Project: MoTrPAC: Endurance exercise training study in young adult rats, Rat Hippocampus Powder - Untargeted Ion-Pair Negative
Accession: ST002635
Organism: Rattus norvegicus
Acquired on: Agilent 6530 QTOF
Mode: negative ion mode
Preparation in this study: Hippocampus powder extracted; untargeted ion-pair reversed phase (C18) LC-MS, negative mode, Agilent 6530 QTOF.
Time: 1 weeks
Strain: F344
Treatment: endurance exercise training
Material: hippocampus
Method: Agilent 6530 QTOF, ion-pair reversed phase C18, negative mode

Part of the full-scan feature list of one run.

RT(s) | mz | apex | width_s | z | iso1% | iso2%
880 | 1052.020 | 1.2e3 | 9 | - | - | -
881 | 736.056 | 4.1e3 | 8 | 1 | 28 | -
881 | 821.032 | 3.7e3 | 9 | 1 | 27 | -
881 | 281.174 | 3.2e3 | 5 | - | - | -
881 | 366.150 | 2.7e3 | 6 | - | - | -
881 | 421.330 | 2.2e3 | 4 | - | - | -
881 | 478.148 | 2.0e3 | 10 | - | - | -
881 | 902.428 | 1.9e3 | 4 | - | - | -
881 | 533.327 | 1.5e3 | 4 | - | - | -
881 | 1098.032 | 1.4e3 | 17 | - | - | -
881 | 551.322 | 1.4e3 | 25 | - | - | -
881 | 1130.039 | 1.3e3 | 7 | - | - | -
881 | 741.807 | 1.2e3 | 9 | - | - | -
881 | 557.176 | 1.2e3 | 6 | - | - | -
881 | 685.433 | 1.1e3 | 4 | - | - | -
881 | 618.305 | 1.0e3 | 9 | - | - | -
882 | 284.148 | 3.4e3 | 5 | - | - | -
882 | 985.005 | 2.6e3 | 10 | - | - | -
882 | 632.278 | 2.2e3 | 24 | 1 | 61 | -
882 | 445.179 | 1.6e3 | 7 | - | - | -
882 | 826.786 | 1.4e3 | 6 | - | - | -
882 | 1184.031 | 1.3e3 | 7 | - | - | -
882 | 1118.037 | 1.3e3 | 11 | - | - | -
883 | 481.258 | 4.9e3 | 5 | 1 | 33 | -
883 | 953.446 | 3.8e3 | 9 | 1 | 47 | -
883 | 931.464 | 3.0e3 | 6 | 1 | 54 | -
883 | 397.226 | 3.0e3 | 6 | - | - | -
883 | 728.266 | 2.6e3 | 6 | - | - | -
883 | 1123.400 | 1.9e3 | 4 | - | - | -
883 | 727.640 | 1.8e3 | 31 | - | - | -
883 | 1038.421 | 1.6e3 | 8 | - | - | -
883 | 725.289 | 1.4e3 | 4 | - | - | -
883 | 1122.031 | 1.2e3 | 8 | - | - | -
883 | 475.334 | 1.1e3 | 13 | - | - | -
884 | 959.197 | 3.4e3 | 7 | 1 | 55 | -
884 | 485.278 | 2.6e3 | 5 | - | - | -
884 | 786.268 | 2.5e3 | 8 | 1 | 36 | -
884 | 1044.173 | 2.4e3 | 6 | 1 | 36 | -
884 | 783.293 | 2.4e3 | 6 | 1 | 39 | -
884 | 441.252 | 2.2e3 | 6 | - | - | -
884 | 1129.148 | 2.1e3 | 6 | - | - | -
884 | 529.298 | 1.9e3 | 7 | - | - | -
884 | 656.831 | 1.4e3 | 11 | - | - | -
884 | 1054.026 | 1.1e3 | 6 | - | - | -
884 | 1178.033 | 1.1e3 | 10 | - | - | -
884 | 1042.029 | 1.1e3 | 13 | - | - | -
885 | 1182.685 | 5.1e3 | 6 | 1 | 58 | -
885 | 1188.560 | 3.1e3 | 4 | - | - | -
885 | 1179.705 | 2.6e3 | 6 | 1 | 69 | -
885 | 573.318 | 1.8e3 | 10 | - | - | -
885 | 591.251 | 1.6e3 | 5 | - | - | -
885 | 528.472 | 1.2e3 | 6 | - | - | -
885 | 894.941 | 1.2e3 | 4 | - | - | -
885 | 871.247 | 1.1e3 | 5 | - | - | -
885 | 1186.711 | 1.1e3 | 4 | - | - | -
885 | 574.307 | 1.0e3 | 7 | - | - | -
886 | 760.201 | 3.7e3 | 6 | 1 | 31 | -
886 | 590.248 | 2.4e3 | 11 | - | - | -
886 | 253.216 | 2.2e3 | 7 | - | - | -
886 | 845.180 | 2.1e3 | 8 | - | - | -
886 | 822.611 | 1.9e3 | 46 | - | - | -
886 | 495.334 | 1.7e3 | 15 | - | - | -
886 | 391.287 | 1.6e3 | 7 | - | - | -
886 | 465.304 | 1.5e3 | 5 | - | - | -
886 | 930.156 | 1.4e3 | 6 | - | - | -
886 | 542.305 | 1.3e3 | 5 | - | - | -
886 | 541.311 | 1.2e3 | 5 | - | - | -
886 | 1015.132 | 1.1e3 | 7 | - | - | -
886 | 1020.016 | 1.1e3 | 10 | - | - | -
886 | 1066.006 | 1.1e3 | 9 | - | - | -
887 | 330.263 | 4.0e3 | 6 | - | - | -
887 | 1098.659 | 4.0e3 | 6 | 1 | 59 | -
887 | 390.285 | 3.5e3 | 7 | - | - | -
887 | 522.302 | 3.0e3 | 7 | 1 | 41 | -
887 | 637.272 | 2.8e3 | 5 | - | - | -
887 | 1142.684 | 2.5e3 | 6 | - | - | -
887 | 533.285 | 2.4e3 | 13 | - | - | -
887 | 810.205 | 1.5e3 | 8 | - | - | -
887 | 561.355 | 1.5e3 | 24 | - | - | -
887 | 894.459 | 1.4e3 | 5 | - | - | -
887 | 558.293 | 1.4e3 | 18 | - | - | -
887 | 967.458 | 1.4e3 | 8 | - | - | -
887 | 868.563 | 1.2e3 | 14 | - | - | -
887 | 1112.010 | 1.1e3 | 7 | - | - | -
888 | 496.310 | 4.9e3 | 43 | - | - | -
888 | 1009.628 | 2.4e3 | 7 | - | - | -
888 | 725.227 | 2.1e3 | 7 | - | - | -
888 | 390.308 | 2.1e3 | 16 | - | - | -
888 | 742.423 | 2.0e3 | 7 | - | - | -
888 | 916.436 | 1.9e3 | 5 | - | - | -
888 | 1053.642 | 1.7e3 | 5 | - | - | -
888 | 469.028 | 1.2e3 | 17 | - | - | -
889 | 410.234 | 3.4e3 | 6 | - | - | -
889 | 616.250 | 2.4e3 | 8 | - | - | -
889 | 592.302 | 1.9e3 | 5 | - | - | -
889 | 892.510 | 1.7e3 | 11 | - | - | -
889 | 454.263 | 1.7e3 | 7 | - | - | -
889 | 328.186 | 1.5e3 | 5 | - | - | -
889 | 780.212 | 1.5e3 | 10 | - | - | -
889 | 1185.742 | 1.3e3 | 4 | - | - | -
889 | 788.608 | 1.2e3 | 12 | - | - | -
889 | 668.626 | 1.2e3 | 61 | - | - | -
889 | 63.993 | 1.1e3 | 18 | - | - | -
890 | 651.388 | 4.5e3 | 10 | 1 | 48 | -
890 | 665.091 | 3.7e3 | 11 | - | - | -
890 | 673.355 | 3.3e3 | 9 | 1 | 67 | -
890 | 850.466 | 3.2e3 | 11 | 1 | 67 | 26
890 | 872.449 | 2.8e3 | 10 | 1 | 55 | -
890 | 721.412 | 2.5e3 | 5 | 1 | 44 | -
890 | 331.233 | 2.2e3 | 8 | - | - | -
890 | 953.489 | 1.4e3 | 10 | - | - | -
890 | 984.992 | 1.4e3 | 6 | - | - | -
890 | 882.613 | 1.3e3 | 30 | - | - | -
890 | 1042.404 | 1.3e3 | 9 | - | - | -
890 | 641.349 | 1.3e3 | 5 | - | - | -
890 | 843.311 | 1.2e3 | 9 | - | - | -
891 | 378.156 | 5.3e3 | 5 | - | - | -
891 | 407.186 | 5.0e3 | 11 | 1 | 35 | -
891 | 552.328 | 4.4e3 | 10 | 1 | 29 | -
891 | 507.271 | 3.6e3 | 8 | - | - | -
891 | 570.327 | 3.0e3 | 21 | - | - | -
891 | 586.259 | 2.7e3 | 12 | - | - | -
891 | 611.399 | 2.6e3 | 7 | - | - | -
891 | 746.458 | 2.6e3 | 8 | - | - | -
891 | 669.293 | 2.4e3 | 6 | - | - | -
891 | 654.300 | 2.4e3 | 11 | - | - | -
891 | 571.328 | 2.1e3 | 20 | - | - | -
891 | 493.337 | 2.0e3 | 39 | - | - | -
891 | 775.271 | 1.9e3 | 4 | - | - | -
891 | 497.313 | 1.9e3 | 43 | - | - | -
891 | 612.398 | 1.7e3 | 7 | - | - | -
891 | 492.163 | 1.7e3 | 10 | - | - | -
891 | 957.426 | 1.5e3 | 9 | - | - | -
891 | 758.332 | 1.2e3 | 4 | - | - | -
891 | 818.489 | 1.1e3 | 5 | - | - | -
892 | 580.115 | 4.2e3 | 12 | 1 | 25 | -
892 | 494.330 | 3.1e3 | 37 | - | - | -
892 | 868.514 | 2.6e3 | 11 | 1 | 63 | -
892 | 750.069 | 2.2e3 | 12 | - | - | -
892 | 835.045 | 2.0e3 | 8 | - | - | -
892 | 826.466 | 1.8e3 | 8 | - | - | -
892 | 496.140 | 1.4e3 | 11 | - | - | -
892 | 472.003 | 1.1e3 | 16 | - | - | -
893 | 578.329 | 3.8e3 | 7 | - | - | -
893 | 973.370 | 3.2e3 | 7 | - | - | -
893 | 489.188 | 1.8e3 | 13 | - | - | -
893 | 1090.001 | 1.2e3 | 13 | - | - | -
893 | 940.000 | 1.2e3 | 39 | - | - | -
893 | 1002.313 | 1.0e3 | 7 | - | - | -
894 | 836.453 | 1.1e3 | 6 | - | - | -
896 | 694.231 | 4.8e3 | 13 | 1 | 39 | -
896 | 552.273 | 4.0e3 | 7 | 1 | 39 | -
896 | 779.208 | 3.3e3 | 13 | - | - | -
896 | 1049.558 | 2.4e3 | 6 | - | - | -
896 | 949.166 | 1.7e3 | 10 | - | - | -
896 | 688.283 | 1.7e3 | 13 | - | - | -
896 | 691.257 | 1.5e3 | 12 | - | - | -
896 | 884.250 | 1.4e3 | 10 | - | - | -
897 | 864.185 | 2.6e3 | 13 | 1 | 40 | -
897 | 714.296 | 2.1e3 | 15 | - | - | -
897 | 583.284 | 1.9e3 | 9 | - | - | -
897 | 711.324 | 1.7e3 | 9 | - | - | -
897 | 1025.562 | 1.6e3 | 11 | 1 | 66 | -
898 | 687.324 | 3.6e3 | 13 | 1 | 34 | -
898 | 582.281 | 3.0e3 | 14 | - | - | -
898 | 945.229 | 2.3e3 | 9 | 1 | 28 | -
898 | 670.233 | 2.2e3 | 13 | - | - | -
898 | 1067.608 | 2.0e3 | 4 | 1 | 98 | -
898 | 495.298 | 1.5e3 | 34 | - | - | -
898 | 755.210 | 1.4e3 | 15 | - | - | -
898 | 555.304 | 1.3e3 | 13 | - | - | -
899 | 690.298 | 3.9e3 | 8 | 1 | 46 | -
899 | 684.349 | 2.9e3 | 8 | 1 | 48 | -
899 | 656.266 | 2.5e3 | 5 | 1 | 36 | -
899 | 860.252 | 2.0e3 | 10 | - | - | -
899 | 528.272 | 2.0e3 | 5 | - | - | -
899 | 457.235 | 2.0e3 | 8 | 1 | 42 | -
899 | 722.405 | 1.8e3 | 7 | - | - | -
899 | 1043.609 | 1.6e3 | 5 | - | - | -
899 | 840.187 | 1.3e3 | 13 | - | - | -
899 | 648.322 | 1.3e3 | 10 | - | - | -
899 | 806.622 | 1.1e3 | 44 | - | - | -
900 | 656.417 | 3.7e3 | 7 | - | - | -
900 | 568.336 | 2.8e3 | 10 | 1 | 45 | -
900 | 570.286 | 2.3e3 | 11 | - | - | -
900 | 612.360 | 2.3e3 | 6 | 1 | 47 | -
900 | 558.292 | 1.6e3 | 7 | - | - | -
901 | 775.276 | 1.7e3 | 10 | 1 | 57 | -
901 | 491.322 | 1.7e3 | 48 | - | - | -
901 | 621.307 | 1.3e3 | 8 | - | - | -
901 | 543.309 | 1.1e3 | 10 | - | - | -
902 | 1181.723 | 4.8e3 | 10 | 1 | 71 | 28
902 | 581.321 | 4.4e3 | 8 | 1 | 38 | -
902 | 1137.697 | 3.4e3 | 10 | 1 | 67 | 38
902 | 557.290 | 2.6e3 | 11 | - | - | -
902 | 554.301 | 2.0e3 | 26 | - | - | -
902 | 362.237 | 2.0e3 | 6 | - | - | -
902 | 421.204 | 1.8e3 | 11 | - | - | -
902 | 378.241 | 1.2e3 | 20 | - | - | -
902 | 882.529 | 1.1e3 | 8 | - | - | -
903 | 337.205 | 4.6e3 | 6 | - | - | -
903 | 578.343 | 4.3e3 | 8 | 1 | 33 | -
903 | 1008.596 | 2.5e3 | 8 | - | - | -
903 | 1093.672 | 2.3e3 | 11 | 1 | 47 | -
903 | 595.268 | 1.7e3 | 14 | - | - | -
903 | 671.352 | 1.5e3 | 12 | - | - | -
903 | 679.303 | 1.4e3 | 5 | - | - | -
903 | 1049.645 | 1.3e3 | 10 | - | - | -
904 | 1096.647 | 5.0e3 | 10 | 1 | 56 | 20
904 | 1052.623 | 3.4e3 | 6 | - | - | -
904 | 568.257 | 2.7e3 | 11 | - | - | -
904 | 594.132 | 2.6e3 | 11 | - | - | -
904 | 509.155 | 2.4e3 | 11 | 1 | 44 | -
904 | 682.283 | 2.2e3 | 7 | - | - | -
904 | 475.329 | 1.5e3 | 15 | - | - | -
904 | 1104.002 | 1.2e3 | 13 | - | - | -
905 | 494.297 | 3.6e3 | 46 | - | - | -
905 | 405.261 | 3.3e3 | 5 | - | - | -
905 | 307.195 | 2.7e3 | 6 | - | - | -
905 | 342.265 | 2.5e3 | 6 | - | - | -
905 | 667.624 | 2.4e3 | 19 | - | - | -
905 | 472.003 | 1.5e3 | 18 | - | - | -
905 | 647.321 | 1.5e3 | 12 | - | - | -
905 | 975.498 | 1.5e3 | 7 | 1 | 66 | -
905 | 964.566 | 1.4e3 | 8 | 1 | 55 | -
905 | 708.407 | 1.3e3 | 13 | - | - | -
905 | 112.986 | 1.3e3 | 35 | - | - | -
905 | 657.335 | 1.1e3 | 8 | - | - | -
906 | 469.028 | 1.7e3 | 14 | - | - | -
906 | 630.318 | 1.4e3 | 6 | - | - | -
906 | 508.222 | 1.4e3 | 9 | - | - | -
906 | 583.347 | 1.3e3 | 8 | - | - | -
906 | 1019.018 | 1.1e3 | 11 | - | - | -
906 | 486.875 | 1.1e3 | 16 | - | - | -
906 | 1009.598 | 1.1e3 | 10 | - | - | -
907 | 452.279 | 4.3e3 | 6 | - | - | -
907 | 544.298 | 3.8e3 | 6 | - | - | -
907 | 607.262 | 2.5e3 | 9 | - | - | -
907 | 849.065 | 1.5e3 | 11 | - | - | -
907 | 711.384 | 1.5e3 | 11 | 1 | 63 | -
907 | 545.290 | 1.1e3 | 10 | - | - | -
907 | 542.299 | 1.1e3 | 12 | - | - | -
907 | 367.232 | 1.1e3 | 12 | - | - | -
908 | 573.422 | 3.1e3 | 6 | 1 | 40 | -
908 | 834.531 | 2.8e3 | 6 | - | - | -
908 | 764.088 | 1.6e3 | 11 | - | - | -
908 | 629.245 | 1.4e3 | 9 | - | - | -
908 | 919.509 | 1.4e3 | 6 | - | - | -
908 | 721.331 | 1.3e3 | 6 | - | - | -
908 | 445.292 | 1.3e3 | 6 | - | - | -
908 | 956.118 | 1.2e3 | 4 | - | - | -
909 | 572.305 | 4.2e3 | 10 | 1 | 53 | -
909 | 381.232 | 3.6e3 | 5 | - | - | -
909 | 591.292 | 2.1e3 | 13 | - | - | -
909 | 1004.618 | 1.5e3 | 5 | 1 | 89 | -
909 | 727.377 | 1.5e3 | 14 | - | - | -
909 | 1068.188 | 1.4e3 | 5 | - | - | -
909 | 849.203 | 1.4e3 | 6 | 1 | 48 | -
909 | 714.220 | 1.2e3 | 6 | - | - | -
909 | 566.349 | 1.0e3 | 10 | - | - | -
910 | 679.246 | 2.8e3 | 7 | - | - | -
910 | 826.786 | 2.5e3 | 12 | - | - | -
910 | 511.296 | 2.1e3 | 13 | - | - | -
910 | 764.222 | 1.9e3 | 7 | - | - | -
910 | 679.109 | 1.9e3 | 12 | - | - | -
910 | 741.394 | 1.7e3 | 10 | 1 | 53 | -
910 | 569.327 | 1.4e3 | 8 | - | - | -
910 | 1019.157 | 1.3e3 | 11 | - | - | -
910 | 368.281 | 1.3e3 | 5 | - | - | -
910 | 231.943 | 1.2e3 | 18 | - | - | -
910 | 401.899 | 1.2e3 | 23 | - | - | -
910 | 934.043 | 1.1e3 | 11 | - | - | -
911 | 741.808 | 2.9e3 | 11 | - | - | -
911 | 996.741 | 2.4e3 | 12 | - | - | -
911 | 911.764 | 2.3e3 | 12 | - | - | -
911 | 656.831 | 2.1e3 | 15 | - | - | -
911 | 571.853 | 2.0e3 | 14 | - | - | -
911 | 729.394 | 2.0e3 | 8 | - | - | -
911 | 431.274 | 1.6e3 | 9 | - | - | -
911 | 779.414 | 1.4e3 | 8 | 1 | 49 | -
911 | 369.220 | 1.4e3 | 5 | - | - | -
911 | 734.424 | 1.2e3 | 13 | - | - | -
911 | 656.380 | 1.1e3 | 14 | - | - | -
911 | 728.594 | 1.0e3 | 65 | - | - | -
912 | 924.370 | 5.0e3 | 6 | 1 | 41 | -
912 | 425.258 | 2.8e3 | 4 | - | - | -
912 | 716.256 | 2.2e3 | 5 | - | - | -
912 | 1081.717 | 2.0e3 | 12 | - | - | -
912 | 776.427 | 1.2e3 | 8 | - | - | -
913 | 546.303 | 5.1e3 | 6 | - | - | -
913 | 563.272 | 4.2e3 | 6 | - | - | -
913 | 526.296 | 3.0e3 | 6 | 1 | 43 | -
913 | 432.216 | 2.8e3 | 6 | - | - | -
913 | 568.327 | 2.7e3 | 8 | - | - | -
913 | 801.233 | 2.3e3 | 4 | - | - | -
913 | 458.349 | 1.9e3 | 7 | - | - | -
913 | 733.225 | 1.5e3 | 5 | - | - | -
913 | 886.212 | 1.4e3 | 4 | - | - | -
913 | 758.347 | 1.3e3 | 6 | - | - | -
913 | 713.396 | 1.2e3 | 8 | - | - | -
913 | 737.400 | 1.2e3 | 13 | - | - | -
914 | 838.268 | 5.1e3 | 6 | 1 | 36 | -
914 | 673.367 | 4.2e3 | 8 | 1 | 37 | -
914 | 662.366 | 4.0e3 | 6 | - | - | -
914 | 527.336 | 3.4e3 | 6 | - | - | -
914 | 923.245 | 3.1e3 | 5 | - | - | -
914 | 481.330 | 2.7e3 | 5 | 1 | 43 | -
914 | 670.393 | 2.6e3 | 8 | 1 | 59 | -
914 | 469.285 | 2.4e3 | 6 | - | - | -
914 | 1008.226 | 2.3e3 | 6 | - | - | -
914 | 743.410 | 2.0e3 | 9 | - | - | -
914 | 549.322 | 1.9e3 | 5 | - | - | -
914 | 1178.178 | 1.7e3 | 5 | - | - | -
914 | 1093.202 | 1.7e3 | 6 | - | - | -
914 | 628.358 | 1.5e3 | 11 | - | - | -
914 | 631.335 | 1.5e3 | 16 | - | - | -
914 | 513.310 | 1.4e3 | 7 | - | - | -
914 | 526.459 | 1.3e3 | 18 | - | - | -
914 | 706.396 | 1.2e3 | 11 | - | - | -
914 | 634.361 | 1.0e3 | 16 | - | - | -
915 | 684.409 | 3.7e3 | 10 | 1 | 41 | -
915 | 582.368 | 3.4e3 | 6 | - | - | -
915 | 723.384 | 1.9e3 | 6 | 1 | 53 | -
915 | 613.288 | 1.9e3 | 5 | - | - | -
915 | 792.189 | 1.8e3 | 4 | - | - | -
915 | 1026.318 | 1.7e3 | 8 | 1 | 55 | -
915 | 772.359 | 1.5e3 | 6 | - | - | -
915 | 652.383 | 1.5e3 | 10 | - | - | -
915 | 601.362 | 1.3e3 | 5 | - | - | -
915 | 750.318 | 1.3e3 | 4 | - | - | -
915 | 760.425 | 1.2e3 | 7 | - | - | -
915 | 545.280 | 1.2e3 | 15 | - | - | -
915 | 1104.682 | 1.2e3 | 4 | - | - | -
916 | 1166.692 | 3.6e3 | 11 | 1 | 65 | -
916 | 534.281 | 3.4e3 | 6 | - | - | -
916 | 622.233 | 2.5e3 | 6 | - | - | -
916 | 528.475 | 2.5e3 | 18 | - | - | -
916 | 720.401 | 1.5e3 | 12 | - | - | -
916 | 256.236 | 1.5e3 | 10 | - | - | -
916 | 1041.634 | 1.4e3 | 7 | - | - | -
916 | 769.422 | 1.0e3 | 12 | - | - | -
917 | 1152.164 | 3.1e3 | 11 | 1 | 40 | -
917 | 664.413 | 2.2e3 | 4 | 1 | 43 | -
917 | 1163.706 | 1.9e3 | 8 | 1 | 67 | -
917 | 1019.648 | 1.8e3 | 7 | 1 | 58 | -
917 | 1117.565 | 1.5e3 | 7 | - | - | -
917 | 1023.644 | 1.5e3 | 7 | 1 | 63 | -
917 | 619.258 | 1.4e3 | 5 | - | - | -
917 | 644.350 | 1.3e3 | 9 | - | - | -
918 | 1075.673 | 5.1e3 | 8 | 1 | 58 | 32
918 | 605.479 | 4.8e3 | 4 | 1 | 49 | -
918 | 1122.663 | 4.6e3 | 7 | 1 | 54 | 26
918 | 1067.185 | 4.4e3 | 12 | 1 | 38 | -
918 | 721.328 | 4.2e3 | 9 | 1 | 46 | -
918 | 718.354 | 3.8e3 | 10 | 1 | 42 | -
918 | 143.991 | 3.1e3 | 12 | - | - | -
918 | 950.386 | 2.9e3 | 6 | 1 | 45 | -
918 | 1119.688 | 2.7e3 | 7 | 1 | 80 | 47
918 | 1080.669 | 2.5e3 | 8 | - | - | -
918 | 391.209 | 2.3e3 | 5 | - | - | -
918 | 727.415 | 2.3e3 | 10 | 1 | 52 | -
918 | 804.537 | 2.1e3 | 6 | 1 | 45 | -
918 | 351.221 | 1.6e3 | 9 | - | - | -
918 | 394.182 | 1.6e3 | 5 | - | - | -
918 | 772.548 | 1.6e3 | 5 | - | - | -
918 | 723.376 | 1.4e3 | 6 | - | - | -
919 | 309.205 | 4.0e3 | 6 | - | - | -
919 | 1134.658 | 3.7e3 | 6 | 1 | 58 | -
919 | 312.178 | 3.5e3 | 8 | - | - | -
919 | 807.509 | 2.5e3 | 6 | 1 | 36 | -
919 | 809.280 | 2.5e3 | 13 | 1 | 29 | -
919 | 540.334 | 2.3e3 | 7 | 1 | 50 | -
919 | 806.304 | 2.2e3 | 8 | 1 | 45 | -
919 | 803.329 | 1.8e3 | 11 | 1 | 40 | -
919 | 1131.681 | 1.7e3 | 5 | 1 | 75 | -
919 | 472.231 | 1.7e3 | 7 | - | - | -
919 | 1126.691 | 1.3e3 | 7 | - | - | -
919 | 891.281 | 1.2e3 | 10 | - | - | -
919 | 800.353 | 1.1e3 | 8 | - | - | -
920 | 281.249 | 3.9e3 | 8 | 1 | 18 | -
920 | 461.293 | 2.8e3 | 9 | - | - | -
920 | 1082.668 | 2.6e3 | 6 | 1 | 47 | -
920 | 1045.665 | 2.1e3 | 7 | 1 | 55 | -
920 | 530.307 | 1.6e3 | 9 | - | - | -
920 | 1067.647 | 1.5e3 | 5 | 1 | 50 | -
920 | 624.317 | 1.3e3 | 8 | 1 | 63 | -
920 | 141.017 | 1.2e3 | 14 | - | - | -
921 | 1038.643 | 5.2e3 | 6 | 1 | 53 | -
921 | 550.335 | 5.0e3 | 8 | 1 | 41 | -
921 | 724.302 | 4.4e3 | 9 | 1 | 34 | -
921 | 992.627 | 3.1e3 | 4 | - | - | -
921 | 585.415 | 2.8e3 | 6 | 1 | 33 | -
921 | 572.317 | 2.6e3 | 12 | - | - | -
921 | 644.308 | 2.4e3 | 10 | - | - | -
921 | 1052.333 | 2.3e3 | 6 | - | - | -
921 | 506.290 | 1.9e3 | 10 | - | - | -
921 | 569.341 | 1.7e3 | 11 | - | - | -
921 | 484.364 | 1.6e3 | 6 | - | - | -
921 | 806.499 | 1.4e3 | 11 | - | - | -
921 | 683.385 | 1.2e3 | 10 | - | - | -
